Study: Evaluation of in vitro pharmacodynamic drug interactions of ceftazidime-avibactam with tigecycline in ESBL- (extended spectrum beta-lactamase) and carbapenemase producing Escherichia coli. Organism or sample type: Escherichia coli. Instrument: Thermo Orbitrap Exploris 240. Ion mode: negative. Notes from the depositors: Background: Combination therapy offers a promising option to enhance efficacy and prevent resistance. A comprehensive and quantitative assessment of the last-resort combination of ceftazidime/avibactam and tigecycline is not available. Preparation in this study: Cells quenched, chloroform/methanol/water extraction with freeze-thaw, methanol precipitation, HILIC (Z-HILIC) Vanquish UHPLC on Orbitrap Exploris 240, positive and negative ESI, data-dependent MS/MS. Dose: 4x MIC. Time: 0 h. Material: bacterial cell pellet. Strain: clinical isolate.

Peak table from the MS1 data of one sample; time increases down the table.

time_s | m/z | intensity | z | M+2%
713 | 73.030 | 2.2e6 | - | -
713 | 174.041 | 9.6e5 | 1 | -
713 | 156.991 | 5.1e5 | - | -
715 | 146.966 | 1.6e6 | - | -
716 | 106.041 | 1.8e5 | - | -
716 | 221.005 | 9.8e4 | - | -
716 | 61.018 | 2.1e6 | - | -
716 | 99.009 | 1.1e6 | - | -
718 | 316.966 | 1.6e5 | - | -
719 | 74.033 | 2.9e5 | - | -
719 | 279.010 | 2.3e5 | - | -
719 | 413.011 | 1.2e5 | - | -
719 | 214.988 | 9.5e4 | - | -
720 | 257.028 | 1.5e6 | 1 | 2
720 | 201.997 | 1.5e6 | 1 | 1
720 | 216.945 | 1.2e6 | 1 | 2
720 | 273.002 | 3.8e5 | 1 | 11
720 | 300.992 | 1.9e5 | 1 | -
720 | 217.945 | 1.0e5 | 1 | -
720 | 99.009 | 2.1e6 | 1 | -
720 | 171.007 | 2.1e5 | - | -
720 | 294.984 | 1.3e5 | - | -
720 | 397.037 | 1.1e5 | - | -
721 | 146.966 | 1.3e6 | - | -
721 | 199.023 | 2.0e5 | - | -
721 | 86.000 | 9.0e4 | - | -
723 | 146.966 | 1.3e6 | - | -
723 | 61.018 | 2.1e6 | - | -
724 | 229.012 | 3.9e5 | 1 | -
724 | 313.931 | 9.8e4 | - | -
725 | 61.018 | 2.0e6 | - | -
725 | 401.016 | 1.5e5 | 1 | -
725 | 229.992 | 9.5e4 | - | -
726 | 347.040 | 1.4e6 | 1 | 2
726 | 134.895 | 1.3e6 | - | -
726 | 101.025 | 1.2e6 | 1 | -
726 | 96.970 | 1.8e5 | - | -
726 | 227.937 | 9.0e4 | - | -
726 | 61.018 | 2.1e6 | - | -
726 | 628.056 | 7.3e5 | 1 | 4
726 | 155.002 | 5.8e5 | - | -
726 | 644.030 | 2.4e5 | 1 | 7
726 | 636.043 | 1.3e5 | 2 | -
726 | 244.940 | 1.2e5 | - | -
726 | 168.991 | 1.1e5 | - | -
727 | 302.534 | 6.8e5 | 2 | -
727 | 158.939 | 3.7e5 | - | -
727 | 165.020 | 3.5e5 | 1 | -
727 | 67.342 | 2.1e5 | - | -
728 | 116.929 | 5.7e5 | - | -
728 | 156.991 | 4.6e5 | - | -
729 | 208.935 | 2.4e5 | - | -
729 | 179.038 | 1.6e5 | - | -
729 | 235.954 | 1.3e5 | - | -
729 | 210.932 | 9.6e4 | - | -
729 | 286.912 | 9.6e4 | - | -
730 | 313.931 | 1.2e5 | - | -
731 | 131.035 | 2.1e5 | 1 | -
731 | 306.050 | 9.7e5 | 1 | -
731 | 83.025 | 4.1e5 | 1 | -
731 | 106.041 | 1.9e5 | - | -
731 | 278.001 | 1.1e5 | - | -
732 | 243.099 | 3.0e5 | 1 | -
733 | 61.018 | 1.9e6 | - | -
734 | 146.966 | 1.5e6 | - | -
734 | 313.045 | 4.7e5 | 1 | -
734 | 160.083 | 1.4e5 | - | -
734 | 196.995 | 9.4e4 | - | -
736 | 147.030 | 1.0e6 | - | -
736 | 247.094 | 1.8e5 | 1 | -
736 | 156.991 | 4.5e5 | - | -
736 | 172.958 | 2.4e5 | - | -
738 | 155.002 | 5.4e5 | - | -
739 | 132.868 | 2.0e5 | - | -
740 | 61.018 | 1.8e6 | - | -
741 | 116.929 | 5.7e5 | - | -
741 | 232.008 | 1.5e5 | - | -
741 | 250.982 | 1.3e5 | - | -
741 | 134.865 | 1.3e5 | - | -
741 | 156.991 | 4.5e5 | - | -
741 | 393.542 | 3.5e5 | 2 | -
741 | 132.868 | 2.4e5 | - | -
741 | 179.038 | 1.4e5 | - | -
742 | 766.107 | 2.6e5 | 1 | 9
742 | 562.048 | 2.1e5 | 1 | -
742 | 383.548 | 1.3e5 | 2 | -
742 | 140.918 | 1.1e5 | - | -
743 | 383.053 | 1.3e6 | 1 | -
743 | 606.074 | 4.9e5 | 1 | 6
743 | 401.529 | 1.5e5 | 1 | -
743 | 788.090 | 1.0e5 | 1 | -
743 | 129.019 | 5.7e5 | 1 | -
744 | 61.018 | 2.0e6 | - | -
744 | 155.002 | 5.7e5 | - | -
744 | 273.121 | 5.6e5 | 1 | -
744 | 251.004 | 1.7e5 | - | -
744 | 179.038 | 1.5e5 | - | -
744 | 255.110 | 1.3e5 | 1 | -
745 | 233.078 | 1.8e6 | 1 | -
745 | 96.970 | 1.7e6 | - | -
745 | 236.953 | 5.9e5 | - | -
745 | 78.959 | 2.6e5 | - | -
745 | 246.955 | 2.2e5 | - | -
745 | 184.955 | 1.2e5 | - | -
745 | 160.025 | 1.1e5 | - | -
745 | 237.953 | 9.7e4 | - | -
745 | 272.883 | 9.9e5 | - | -
745 | 195.906 | 9.0e5 | 1 | -
745 | 192.912 | 2.7e5 | - | -
745 | 273.883 | 2.1e5 | 1 | -
745 | 196.901 | 1.1e5 | - | -
745 | 350.861 | 9.6e4 | - | -
745 | 314.931 | 9.4e4 | - | -
746 | 61.018 | 2.1e6 | - | -
746 | 274.872 | 5.8e5 | - | -
746 | 240.843 | 3.0e5 | - | -
746 | 294.050 | 1.5e5 | 1 | -
746 | 275.872 | 1.1e5 | - | -
746 | 106.041 | 4.0e5 | - | -
746 | 65.015 | 2.6e5 | - | -
746 | 220.884 | 1.1e5 | - | -
746 | 328.937 | 9.0e4 | - | -
747 | 73.030 | 5.0e5 | - | -
747 | 227.104 | 2.5e5 | 1 | -
747 | 296.820 | 2.0e5 | - | -
748 | 245.114 | 6.2e5 | 1 | -
748 | 182.997 | 3.4e5 | - | -
748 | 179.885 | 1.6e5 | - | -
748 | 174.947 | 7.5e5 | - | -
748 | 178.973 | 2.5e5 | - | -
748 | 343.092 | 1.8e5 | - | -
749 | 292.924 | 1.3e6 | - | -
749 | 216.929 | 4.2e5 | - | -
749 | 278.950 | 3.3e5 | - | -
749 | 158.926 | 2.3e5 | - | -
749 | 428.857 | 1.9e5 | - | -
749 | 326.989 | 1.2e5 | - | -
749 | 286.969 | 9.3e4 | - | -
750 | 314.906 | 6.0e5 | - | -
750 | 229.012 | 2.5e5 | 1 | -
750 | 414.846 | 2.3e5 | 1 | -
750 | 232.903 | 1.6e5 | - | -
750 | 198.983 | 1.1e5 | - | -
750 | 512.823 | 2.6e5 | - | -
750 | 390.901 | 2.1e5 | - | -
750 | 198.918 | 1.9e5 | - | -
750 | 510.859 | 1.1e5 | - | -
751 | 61.018 | 2.1e6 | - | -
751 | 178.884 | 1.5e6 | - | -
751 | 197.895 | 1.5e6 | - | -
751 | 231.099 | 4.8e5 | 1 | -
751 | 412.883 | 4.4e5 | - | -
751 | 334.880 | 2.5e5 | - | -
751 | 213.088 | 2.3e5 | 1 | -
751 | 329.076 | 1.4e5 | - | -
751 | 207.992 | 1.4e5 | - | -
751 | 184.986 | 2.1e5 | - | -
751 | 330.880 | 2.0e5 | - | -
751 | 532.841 | 9.4e4 | - | -
752 | 196.890 | 8.9e4 | - | -
753 | 89.024 | 3.8e5 | - | -
753 | 61.018 | 2.1e6 | - | -
753 | 73.030 | 4.9e5 | - | -
753 | 184.959 | 1.1e5 | - | -
754 | 166.975 | 1.1e5 | - | -
754 | 257.975 | 9.1e4 | - | -
755 | 152.986 | 8.2e5 | - | -
755 | 106.041 | 2.5e5 | - | -
756 | 61.018 | 2.1e6 | - | -
756 | 254.913 | 4.9e5 | - | -
756 | 434.865 | 1.0e5 | - | -
757 | 336.888 | 9.5e4 | - | -
758 | 191.020 | 9.7e5 | 1 | -
758 | 96.960 | 1.1e5 | - | -
760 | 73.030 | 4.7e5 | - | -
760 | 252.924 | 9.6e4 | - | -
760 | 352.850 | 2.0e5 | - | -
760 | 236.903 | 1.6e5 | - | -
760 | 314.880 | 1.5e5 | - | -
760 | 268.916 | 1.1e5 | - | -
761 | 62.784 | 3.2e5 | - | -
761 | 155.002 | 5.2e5 | - | -
761 | 523.999 | 3.1e5 | 1 | 5
761 | 545.981 | 2.0e5 | - | -
761 | 643.958 | 9.5e4 | 1 | -
761 | 561.955 | 9.3e4 | - | -
763 | 61.018 | 2.3e6 | - | -
763 | 274.872 | 1.1e6 | - | -
763 | 62.784 | 6.8e5 | - | -
763 | 448.005 | 3.0e5 | 1 | -
763 | 463.978 | 1.4e5 | - | -
763 | 504.000 | 9.2e4 | - | -
763 | 587.030 | 1.8e5 | - | -
763 | 234.914 | 9.7e4 | - | -
763 | 685.006 | 9.2e4 | - | -
763 | 603.004 | 9.0e4 | - | -
764 | 83.025 | 5.0e5 | - | -
764 | 275.872 | 1.8e5 | - | -
764 | 60.018 | 1.1e5 | - | -
765 | 73.030 | 4.9e5 | - | -
